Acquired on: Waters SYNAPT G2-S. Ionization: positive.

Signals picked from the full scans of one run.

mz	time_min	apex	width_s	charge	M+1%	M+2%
396.539	0.06	2.6e2	1	-	-	-
214.914	0.06	2.2e2	2	-	-	-
125.985	0.08	4.0e2	2	-	-	-
411.518	0.09	3.0e2	1	-	-	-
437.968	0.09	2.2e2	2	-	-	-
116.975	0.10	3.4e2	2	-	-	-
214.917	0.11	2.7e2	3	-	-	-
412.011	0.11	3.1e2	1	-	-	-
133.925	0.11	2.7e2	2	-	-	-
445.029	0.12	2.2e2	1	-	-	-
411.008	0.13	5.2e2	1	-	-	-
104.007	0.13	3.9e2	3	-	-	-
410.016	0.13	2.3e2	1	-	-	-
279.089	0.15	2.7e2	8	-	-	-
411.513	0.15	2.4e2	2	-	-	-
126.970	0.16	2.5e2	4	-	-	-
437.467	0.16	4.0e2	2	-	-	-
428.028	0.16	2.5e2	5	-	-	-
141.956	0.17	3.0e2	6	-	-	-
402.008	0.17	2.6e2	2	-	-	-
194.115	0.17	2.3e2	1	-	-	-
411.516	0.20	2.6e2	3	-	-	-
396.536	0.20	2.3e2	6	-	-	-
125.984	0.20	3.5e2	2	-	-	-
102.011	0.21	2.8e2	2	-	-	-
115.956	0.21	2.4e2	1	-	-	-
410.018	0.21	2.3e2	1	-	-	-
412.013	0.22	3.0e2	1	-	-	-
142.962	0.22	2.3e2	1	-	-	-
411.514	0.23	3.5e2	3	-	-	-
437.972	0.23	2.3e2	3	-	-	-
279.090	0.28	2.7e2	3	-	-	-
437.472	0.28	3.2e2	1	-	-	-
171.148	0.29	3.0e2	1	-	-	-
279.089	0.31	4.3e2	2	-	-	-
97.968	0.33	3.6e2	1	-	-	-
104.007	0.33	2.4e2	1	-	-	-
125.986	0.34	2.6e2	1	-	-	-
396.537	0.36	2.5e2	2	-	-	-
141.957	0.37	2.2e2	4	-	-	-
